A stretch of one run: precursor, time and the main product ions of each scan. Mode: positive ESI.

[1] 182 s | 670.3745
tall, over 20%: m/z 133.0819, 670.3751
medium, 5 to 20%: m/z 89.0548, 149.0554, 166.0925, 177.1141, 190.1157, 339.1922, 667.3464, 667.8655, 668.3984
short, up to 5%: m/z 102.0619, 309.1856, 667.9030

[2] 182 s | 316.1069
tall, over 20%: m/z 149.0571, 316.1084
medium, 5 to 20%: m/z 105.0295, 150.0635, 249.0334, 250.0822, 259.0890
short, up to 5%: m/z 115.0352, 199.0699, 218.0906, 229.0811, 281.1505, 281.1731, 291.0350

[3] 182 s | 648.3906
tall, over 20%: m/z 337.1036
medium, 5 to 20%: m/z 81.0269, 89.0549, 124.0775, 133.0820, 134.0878, 143.0676, 177.1140, 199.1227, 265.1617, 300.1692, 325.1996, 338.1061, 404.7584

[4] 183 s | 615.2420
tall, over 20%: m/z 615.2404
medium, 5 to 20%: m/z 612.3351
short, up to 5%: m/z 275.1304, 316.1041, 337.1076, 402.2319, 407.1992, 486.2332, 526.4871, 535.7205, 562.1397, 612.2240, 613.2616, 613.3475

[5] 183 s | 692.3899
tall, over 20%: m/z 133.0799, 692.3897
medium, 5 to 20%: m/z 89.0544, 149.0959, 177.1107, 199.1276, 221.1410, 223.1186, 323.1693, 365.1361, 365.2196, 373.2372, 375.2195, 689.9006

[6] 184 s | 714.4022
tall, over 20%: m/z 133.0839, 711.9164, 714.3986
medium, 5 to 20%: m/z 113.0526, 125.0512, 232.1295, 265.1628, 351.2088, 467.1053, 509.3140, 510.9298, 657.3827, 703.4043, 712.4283

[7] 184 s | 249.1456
tall, over 20%: m/z 249.1469
medium, 5 to 20%: m/z 81.0661, 95.0434, 129.0493, 139.0047, 147.1167, 152.9999, 193.0984, 206.0698, 206.9908, 215.1418, 228.1191, 236.1274, 239.1156

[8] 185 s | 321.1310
tall, over 20%: m/z 319.1140, 321.1316
medium, 5 to 20%: m/z 142.0537, 229.0763, 233.0788, 265.0990, 319.1584
short, up to 5%: m/z 86.0291, 109.0567, 162.9444, 163.1097, 205.0859, 222.0735, 305.1214

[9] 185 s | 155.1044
tall, over 20%: m/z 95.0813, 109.0966, 137.0920, 155.1037
medium, 5 to 20%: m/z 85.0212, 93.0647, 96.0867, 105.0330, 113.0583, 113.9560, 119.0813, 127.1052
short, up to 5%: m/z 137.0722, 142.0540

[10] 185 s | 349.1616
tall, over 20%: m/z 349.1627
short, up to 5%: m/z 109.0611, 130.9988, 143.0988, 149.0583, 173.0948, 179.0589, 195.0592, 209.0027, 231.1219, 247.0992, 286.1088, 347.1479, 347.1840

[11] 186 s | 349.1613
tall, over 20%: m/z 349.1593
medium, 5 to 20%: m/z 319.1534, 347.1780
short, up to 5%: m/z 99.0436, 109.0603, 113.0542, 151.0830, 155.0536, 177.0542, 199.0760, 209.0782, 228.0543, 262.1313, 275.1256

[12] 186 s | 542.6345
tall, over 20%: m/z 89.0546, 177.1130, 337.1081, 540.6286, 540.9625, 542.6293
medium, 5 to 20%: m/z 102.0626, 133.0835, 144.0696, 166.0897, 188.1048, 221.1433, 265.1759, 539.3533

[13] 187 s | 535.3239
tall, over 20%: m/z 89.0546, 102.0638, 133.0829, 146.0926, 155.0975, 177.1133, 199.1246, 232.1315, 533.2418, 533.2886
medium, 5 to 20%: m/z 124.0771, 161.1131, 309.1673, 421.2260

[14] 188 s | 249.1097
tall, over 20%: m/z 249.1117
medium, 5 to 20%: m/z 123.0383, 147.1130, 158.0900, 170.1024, 206.0999, 215.0175, 243.0984, 246.9632, 247.1288
short, up to 5%: m/z 99.0753, 107.0815, 231.1057, 239.0010

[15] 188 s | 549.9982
tall, over 20%: m/z 337.1054, 338.1091
medium, 5 to 20%: m/z 102.0640, 133.0828, 155.0955, 177.1105, 233.0782, 547.2889
short, up to 5%: m/z 124.0765, 168.1027, 210.1114, 221.1591, 265.1407, 337.2045

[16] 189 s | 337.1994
tall, over 20%: m/z 337.1987
medium, 5 to 20%: m/z 335.1829
short, up to 5%: m/z 122.0983, 177.0827, 180.0246, 236.0773, 249.0887, 266.0943, 275.1223, 279.0797, 280.0877, 303.1408, 335.1461, 335.2211

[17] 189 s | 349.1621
tall, over 20%: m/z 349.1621
medium, 5 to 20%: m/z 347.1814
short, up to 5%: m/z 147.1191, 186.0851, 201.1362, 215.0263, 260.1353, 281.1530, 290.1158, 292.1963, 321.0996, 331.1893, 342.1698, 347.1062

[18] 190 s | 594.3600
tall, over 20%: m/z 89.0539, 111.0713, 124.0772, 133.0835, 134.0847, 155.0991, 166.0868, 177.1126, 199.1215, 221.1373, 337.1037, 591.3073, 592.3204, 594.3530

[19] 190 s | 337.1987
tall, over 20%: m/z 337.1978
medium, 5 to 20%: m/z 335.1812, 335.2125
short, up to 5%: m/z 109.0974, 123.0387, 125.0568, 143.0832, 167.0663, 183.1367, 184.0957, 205.0809, 215.0823, 247.1323, 276.1199

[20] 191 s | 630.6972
tall, over 20%: m/z 133.0822, 177.1073, 199.1234, 630.6899
medium, 5 to 20%: m/z 166.0879, 232.1286, 297.1634, 317.2104, 337.1049, 544.7408, 627.3182, 628.2295, 628.3100, 629.0309

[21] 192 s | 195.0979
tall, over 20%: m/z 195.0987
medium, 5 to 20%: m/z 81.0635, 89.0561, 93.0644, 107.0795, 135.0407, 136.0442, 153.0023, 177.1226, 179.1066, 184.0751

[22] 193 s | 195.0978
tall, over 20%: m/z 195.0992
medium, 5 to 20%: m/z 85.0432, 135.0406, 137.1375, 173.0962, 177.0843
short, up to 5%: m/z 125.0591, 133.0785, 154.9327, 177.0575, 177.1148, 184.0974, 186.0827, 190.9860

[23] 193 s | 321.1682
tall, over 20%: m/z 319.1839, 321.1667
medium, 5 to 20%: m/z 117.9946, 149.0613, 191.0830, 203.0650, 207.0990, 237.0956, 245.0766, 278.1024, 286.1167, 287.1635, 303.1383, 319.1566

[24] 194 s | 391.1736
tall, over 20%: m/z 389.1974, 391.1730
medium, 5 to 20%: m/z 217.1358, 373.2242, 374.2249
short, up to 5%: m/z 203.1320, 217.0695, 221.1553, 227.0560, 231.1208, 261.0459, 262.1192, 355.2076, 389.2520

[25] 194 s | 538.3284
tall, over 20%: m/z 80.0466, 89.0528, 133.0840, 155.0944, 177.1098, 188.1025, 221.1324, 232.1305, 337.1054, 355.1152, 385.1943, 535.3148, 536.2982, 536.3276

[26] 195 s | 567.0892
tall, over 20%: m/z 89.0542, 102.0623, 124.0764, 133.0823, 155.0968, 177.1102, 188.1031, 221.1394, 337.1066, 564.3571, 565.3154, 565.3707
medium, 5 to 20%: m/z 146.0923, 199.1252

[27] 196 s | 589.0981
tall, over 20%: m/z 89.0552, 133.0827, 146.0915, 155.0970, 177.1118
medium, 5 to 20%: m/z 80.0471, 124.0779, 144.0740, 166.0938, 199.1225, 210.1199, 221.1366, 243.1562, 337.1047

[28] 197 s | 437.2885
tall, over 20%: m/z 435.2379, 437.2846
medium, 5 to 20%: m/z 143.0839, 195.0983, 213.0703, 223.1299, 377.1946
short, up to 5%: m/z 225.1656, 251.1592, 265.1466, 287.1252, 379.1938, 420.2113, 435.1866

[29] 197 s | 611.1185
tall, over 20%: m/z 87.0400, 89.0560, 102.0629, 133.0828, 146.0900, 155.0976, 166.0894, 177.1094, 221.1378, 608.3210, 609.3309
medium, 5 to 20%: m/z 144.0734, 199.1288, 355.1183

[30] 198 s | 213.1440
tall, over 20%: m/z 150.0598, 213.1470
medium, 5 to 20%: m/z 106.0289, 134.0998, 136.1151, 165.0699, 169.8045, 192.0938, 194.1649, 205.0746, 207.0558, 207.0744, 209.0925, 211.1660

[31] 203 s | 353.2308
tall, over 20%: m/z 353.2306
medium, 5 to 20%: m/z 351.2151
short, up to 5%: m/z 95.0768, 99.0789, 139.0983, 163.0732, 209.1193, 210.1296, 228.1187, 250.1526, 258.1006, 286.1306, 337.2036, 345.6678

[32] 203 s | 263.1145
tall, over 20%: m/z 261.1093, 263.1147

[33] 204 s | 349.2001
tall, over 20%: m/z 349.1992
medium, 5 to 20%: m/z 347.1102, 347.1448
short, up to 5%: m/z 81.0656, 143.1033, 173.1188, 175.0704, 233.1126, 277.2159, 289.0934, 291.1606, 320.1218, 345.9813, 347.1792

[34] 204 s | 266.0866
tall, over 20%: m/z 105.0259, 163.0701, 212.9813, 253.0171, 254.0128
medium, 5 to 20%: m/z 155.1137, 169.0830, 177.9252, 182.9779, 204.0686, 211.9695, 251.0202, 251.2146, 264.1106

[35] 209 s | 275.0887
tall, over 20%: m/z 275.0888
medium, 5 to 20%: m/z 192.0905, 198.0933, 221.0368, 221.1523, 236.0767, 257.1361, 273.1230
short, up to 5%: m/z 125.0966, 183.0438, 209.0607, 215.1133, 216.0722, 267.1420

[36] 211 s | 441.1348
tall, over 20%: m/z 139.1057, 156.0083, 268.1234, 285.0196, 287.0166, 423.1272
medium, 5 to 20%: m/z 108.0384, 233.0763, 251.1220, 424.1265, 425.0862, 425.1234, 439.1906, 439.2283

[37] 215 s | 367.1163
tall, over 20%: m/z 365.1376, 367.1159
medium, 5 to 20%: m/z 365.1910, 365.2303
short, up to 5%: m/z 101.0569, 137.0546, 140.0887, 175.0769, 193.1230, 199.1505, 211.0975, 248.0375, 289.1273, 349.1918

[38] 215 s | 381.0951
tall, over 20%: m/z 233.0783, 381.0939
medium, 5 to 20%: m/z 379.2049
short, up to 5%: m/z 137.0920, 141.0907, 149.0524, 159.1133, 207.0951, 240.1567, 257.1888, 269.1251, 279.1639, 379.1757, 379.2502

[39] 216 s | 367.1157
tall, over 20%: m/z 365.1370, 367.1174
medium, 5 to 20%: m/z 191.1037, 365.1866, 365.2257
short, up to 5%: m/z 155.1036, 249.1396, 349.0718

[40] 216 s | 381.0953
tall, over 20%: m/z 233.0765, 381.0949
medium, 5 to 20%: m/z 149.0543, 379.2063
short, up to 5%: m/z 135.0753, 141.0905, 171.0327, 207.1031, 207.1797, 215.0306, 256.1247, 329.1256, 337.6585, 370.3192

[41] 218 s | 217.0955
tall, over 20%: m/z 81.0647, 105.0275, 151.9761, 153.0682, 172.0561, 197.0488, 215.0327

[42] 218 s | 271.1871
tall, over 20%: m/z 271.1901
medium, 5 to 20%: m/z 93.0665, 135.0820, 149.0879, 150.1311, 156.0180, 179.1411, 182.9904, 205.1711, 207.1413, 218.1508, 223.1495, 253.1776, 269.2257

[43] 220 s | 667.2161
tall, over 20%: m/z 337.1057, 353.0992, 354.1055
medium, 5 to 20%: m/z 338.1053
short, up to 5%: m/z 335.2115, 353.1505, 431.1956, 665.3161, 665.3997

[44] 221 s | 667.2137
tall, over 20%: m/z 337.1047, 338.1095, 353.1001, 354.1032
medium, 5 to 20%: m/z 149.0580, 249.1435, 321.2016, 351.2188, 377.1273, 524.6691, 577.3059, 609.2503, 665.3411, 665.3973

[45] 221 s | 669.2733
tall, over 20%: m/z 353.0994, 669.2720
medium, 5 to 20%: m/z 337.1041, 338.1068, 354.1016, 489.2090, 549.2246, 609.2441, 610.2523, 667.3444
short, up to 5%: m/z 429.1881, 550.2430, 622.0404, 667.2915

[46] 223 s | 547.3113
tall, over 20%: m/z 337.1065, 545.3085
medium, 5 to 20%: m/z 209.1536, 233.0795, 245.1344, 261.1083, 335.1824, 338.0916, 338.1183, 353.0960, 379.1920, 387.2411, 527.3164, 529.3163

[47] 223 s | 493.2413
tall, over 20%: m/z 333.1642, 490.3431, 491.2635, 491.3086, 493.2386
medium, 5 to 20%: m/z 182.0316, 209.1185, 237.1202, 281.1094, 407.2583, 441.1658, 490.2698, 490.3221, 491.3714

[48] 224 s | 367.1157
tall, over 20%: m/z 365.1371, 367.1157
short, up to 5%: m/z 233.0786, 243.0981, 251.1429, 261.1644, 265.1152, 365.2234

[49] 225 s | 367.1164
tall, over 20%: m/z 365.1361, 367.1152
medium, 5 to 20%: m/z 365.1896, 365.2266
short, up to 5%: m/z 161.0667, 181.0925, 208.1307, 237.1510, 243.0986, 291.1557, 317.1694, 335.1693, 365.2774

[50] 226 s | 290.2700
tall, over 20%: m/z 242.2468, 290.2726
medium, 5 to 20%: m/z 107.0751, 119.0813, 155.1005, 169.0887, 207.0199, 216.1302, 230.0822, 246.1388, 254.2309, 271.2159, 272.2538, 288.2422

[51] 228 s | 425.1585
tall, over 20%: m/z 425.1580
medium, 5 to 20%: m/z 423.2386
short, up to 5%: m/z 127.1068, 147.1182, 165.1232, 196.1308, 215.1307, 227.1234, 265.2585, 268.1455, 291.1620, 322.1506, 391.2712, 409.3414

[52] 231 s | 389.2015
tall, over 20%: m/z 210.0661, 238.1037, 266.1270, 329.1523, 333.1048, 387.2518
medium, 5 to 20%: m/z 147.1161, 153.9968, 231.1346, 237.0679, 265.0470, 265.1290, 291.1035, 334.1223

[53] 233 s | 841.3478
tall, over 20%: m/z 841.3434
medium, 5 to 20%: m/z 279.1758, 781.2771, 781.3287, 782.3262
short, up to 5%: m/z 181.1033, 339.1961, 399.2088, 714.4151, 721.2768, 721.3041, 727.4186, 839.3821, 839.4316

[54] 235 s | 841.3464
tall, over 20%: m/z 841.3472
medium, 5 to 20%: m/z 721.3035, 781.3259, 782.3232
short, up to 5%: m/z 169.0807, 246.1473, 279.1774, 339.1985, 481.2147, 601.2596, 722.3089, 783.3240, 795.9559, 838.4846

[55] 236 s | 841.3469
tall, over 20%: m/z 841.3449
medium, 5 to 20%: m/z 721.3001, 781.3236, 782.3284
short, up to 5%: m/z 279.1769, 340.1985, 391.1554, 481.2185, 601.2593, 605.3911, 661.2885, 722.3140, 783.3287, 839.4223

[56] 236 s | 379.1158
tall, over 20%: m/z 379.1158
medium, 5 to 20%: m/z 247.1321, 377.1911, 377.2346
short, up to 5%: m/z 113.0972, 177.1263, 183.0592, 208.1352, 247.0357, 260.1321, 265.1418, 303.0334, 333.2440, 362.2476

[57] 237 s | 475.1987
tall, over 20%: m/z 117.0877, 149.0567, 161.0316, 163.0726, 355.1686, 415.1797, 473.2504, 473.2838
medium, 5 to 20%: m/z 105.0267, 149.0205, 150.0567, 173.1240, 193.0847, 399.1388

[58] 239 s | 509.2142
tall, over 20%: m/z 509.2129
medium, 5 to 20%: m/z 141.0958, 149.1357, 261.1073, 410.9301, 506.2805, 507.2534, 507.2985, 507.3211
short, up to 5%: m/z 234.0730, 269.1324, 309.1977, 385.1481, 407.2578

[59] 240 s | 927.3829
tall, over 20%: m/z 927.3824
medium, 5 to 20%: m/z 807.3474, 867.3625, 868.3608
short, up to 5%: m/z 268.2782, 305.1904, 371.3361, 437.2038, 629.2740, 687.2964, 747.3251, 748.3187, 808.3378, 869.3683

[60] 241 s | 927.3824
tall, over 20%: m/z 927.3807
medium, 5 to 20%: m/z 807.3344, 867.3733
short, up to 5%: m/z 229.1263, 339.1317, 365.2068, 453.1916, 687.2916, 747.3315, 868.3646, 869.3742, 923.4705, 925.3500, 925.4452

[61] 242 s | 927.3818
tall, over 20%: m/z 927.3829
medium, 5 to 20%: m/z 807.3370, 867.3589, 868.3682
short, up to 5%: m/z 611.2587, 635.9984, 687.3080, 747.2655, 748.3235, 777.2860, 808.3900, 869.3707, 923.5513, 924.4570

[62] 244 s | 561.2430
tall, over 20%: m/z 559.3234, 561.2452
medium, 5 to 20%: m/z 213.1089, 321.1159, 355.2095, 421.2554, 501.2336, 502.2311, 541.3488
short, up to 5%: m/z 225.1064, 291.2008, 389.2013, 441.2019, 489.3076

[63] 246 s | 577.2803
tall, over 20%: m/z 311.1277, 337.1088
medium, 5 to 20%: m/z 139.0728, 142.9366, 158.0323, 235.1830, 261.1087, 312.1264, 333.1758, 335.2135, 407.2225, 557.3550, 573.8243, 575.3230

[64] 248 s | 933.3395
tall, over 20%: m/z 619.2251, 620.2281
medium, 5 to 20%: m/z 621.2269, 637.2361
short, up to 5%: m/z 469.0475, 638.2345

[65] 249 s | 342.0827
tall, over 20%: m/z 105.0288, 149.0569, 238.9985, 283.0258
medium, 5 to 20%: m/z 150.0605, 163.0735, 182.9745, 200.9839, 212.9841, 220.9869, 265.0157, 284.0310, 285.0271, 342.0826

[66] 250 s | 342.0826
tall, over 20%: m/z 105.0292, 149.0568, 283.0252
medium, 5 to 20%: m/z 150.0583, 163.0727, 182.9722, 212.9798, 238.9998, 265.0135, 267.0165, 284.0316, 285.0277, 340.1089, 342.0814

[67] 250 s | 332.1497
tall, over 20%: m/z 149.0570
medium, 5 to 20%: m/z 105.0288, 150.0602

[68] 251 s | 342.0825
tall, over 20%: m/z 105.0291, 149.0573, 163.0728, 239.0007, 283.0250
medium, 5 to 20%: m/z 150.0624, 200.9846, 212.9834, 265.0121, 281.0338, 284.0292, 285.0273, 340.1138, 342.0812

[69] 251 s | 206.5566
tall, over 20%: m/z 105.0290
medium, 5 to 20%: m/z 81.0269, 90.9445, 97.9884, 106.0329, 135.0426, 160.9899, 164.0700, 184.0764, 195.0492, 195.1073, 197.0139, 204.0624
short, up to 5%: m/z 127.0718

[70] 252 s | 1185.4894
tall, over 20%: m/z 1185.4912
medium, 5 to 20%: m/z 1125.4567
short, up to 5%: m/z 217.1072, 825.3795, 885.4030, 886.4106, 945.4033, 1005.4335, 1011.7340, 1065.4537, 1066.4611, 1126.4581, 1127.4789, 1167.1437

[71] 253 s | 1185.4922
tall, over 20%: m/z 1185.4896
medium, 5 to 20%: m/z 1125.4518, 1126.4814
short, up to 5%: m/z 481.2590, 503.2862, 778.6489, 783.4284, 886.3719, 945.3899, 1005.4239, 1065.4597, 1066.4608, 1067.4723, 1127.4757

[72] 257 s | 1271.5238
tall, over 20%: m/z 1271.5293
medium, 5 to 20%: m/z 1211.5031
short, up to 5%: m/z 589.3206, 852.4022, 919.7419, 1031.4287, 1092.4550, 1151.4871, 1152.4858, 1205.0591, 1212.4995, 1213.5107, 1267.6987, 1269.6567

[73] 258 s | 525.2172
tall, over 20%: m/z 89.0528, 149.0589, 261.1096, 305.1002, 306.1003, 347.1887, 403.1702, 409.1290, 471.3436, 490.3753, 505.3513, 522.2932, 523.2950, 523.3409

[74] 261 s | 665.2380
tall, over 20%: m/z 337.1057, 351.1209, 352.1254, 663.4258
medium, 5 to 20%: m/z 248.1517, 338.1124, 351.0795, 662.4042, 663.3630
short, up to 5%: m/z 228.1250, 355.1495, 608.7338, 663.2474

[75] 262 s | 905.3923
tall, over 20%: m/z 905.3909
medium, 5 to 20%: m/z 664.2538, 845.3664, 846.3722
short, up to 5%: m/z 149.0524, 173.0362, 227.1356, 355.1678, 407.1930, 415.2394, 633.2427, 663.2499, 785.3628, 903.5336

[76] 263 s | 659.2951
tall, over 20%: m/z 345.1807
medium, 5 to 20%: m/z 289.1170, 337.1035, 346.1826
short, up to 5%: m/z 338.1070

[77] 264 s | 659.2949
tall, over 20%: m/z 337.1047, 345.1806, 346.1844
medium, 5 to 20%: m/z 89.0546, 338.1086
short, up to 5%: m/z 347.1554, 656.3253, 657.3686

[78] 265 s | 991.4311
tall, over 20%: m/z 991.4265
medium, 5 to 20%: m/z 871.3837, 931.3967
short, up to 5%: m/z 131.0812, 163.0652, 451.2863, 618.3807, 679.3250, 693.3095, 811.3129, 811.3593, 836.0046, 932.3984, 989.4360

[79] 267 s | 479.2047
tall, over 20%: m/z 479.2036
medium, 5 to 20%: m/z 149.0576, 229.0834, 238.1869, 263.1297, 310.1206, 362.1286, 385.1801, 429.1875, 439.1598, 459.3332, 462.3669, 477.2774, 477.3344

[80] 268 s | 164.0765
tall, over 20%: m/z 105.0292, 164.0774
medium, 5 to 20%: m/z 106.0318

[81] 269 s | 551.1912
tall, over 20%: m/z 149.0569, 193.0842
medium, 5 to 20%: m/z 105.0290, 150.0618, 194.0881, 341.1016

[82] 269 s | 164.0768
tall, over 20%: m/z 105.0293, 164.0750
medium, 5 to 20%: m/z 106.0315

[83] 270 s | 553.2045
tall, over 20%: m/z 553.2044
medium, 5 to 20%: m/z 149.0559, 333.0925, 551.3282
short, up to 5%: m/z 105.0297, 133.0825, 150.0629, 193.0853, 199.1232, 334.0966, 550.3414, 550.6284, 551.5586, 551.6518

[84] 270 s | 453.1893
tall, over 20%: m/z 453.1886
short, up to 5%: m/z 135.1048, 149.0602, 165.0868, 285.0863, 292.1163, 303.1822, 317.1984, 347.1928, 348.1895, 409.6531, 450.3001, 451.1743, 451.3137

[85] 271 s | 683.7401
tall, over 20%: m/z 337.1043, 338.1066, 365.1349, 366.1400, 683.7350
medium, 5 to 20%: m/z 89.0545, 133.0817, 166.0859, 177.1093, 367.1390, 680.4657, 681.3995, 681.7478, 682.0749

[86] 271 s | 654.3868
tall, over 20%: m/z 337.1033, 654.3848
medium, 5 to 20%: m/z 89.0553, 133.0840, 338.1046, 652.0412, 652.3958, 652.7322
short, up to 5%: m/z 85.0954, 166.0903, 177.1078, 210.1182, 407.2002, 451.2298

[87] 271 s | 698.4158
tall, over 20%: m/z 696.7523, 698.4114
medium, 5 to 20%: m/z 89.0546, 144.0748, 163.0747, 166.0886, 188.1008, 221.1363, 289.1900, 353.1771, 399.1782, 677.3210, 696.0642, 696.4296

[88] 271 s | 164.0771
tall, over 20%: m/z 105.0291, 164.0768
medium, 5 to 20%: m/z 106.0322

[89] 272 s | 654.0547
tall, over 20%: m/z 654.0504
medium, 5 to 20%: m/z 89.0537, 133.0826, 177.1106, 221.1403, 247.2037, 652.0438, 652.3910
short, up to 5%: m/z 85.0968, 184.0722, 209.1087, 291.2311, 309.1987, 651.4096

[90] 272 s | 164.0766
tall, over 20%: m/z 105.0293, 164.0764
medium, 5 to 20%: m/z 106.0326

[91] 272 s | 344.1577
tall, over 20%: m/z 163.0732
medium, 5 to 20%: m/z 105.0292, 164.0766

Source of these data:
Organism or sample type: Homo sapiens
Instrument: maXis
Clinical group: healthy
Material: skin
Dataset: DrugMetabolism
Tags: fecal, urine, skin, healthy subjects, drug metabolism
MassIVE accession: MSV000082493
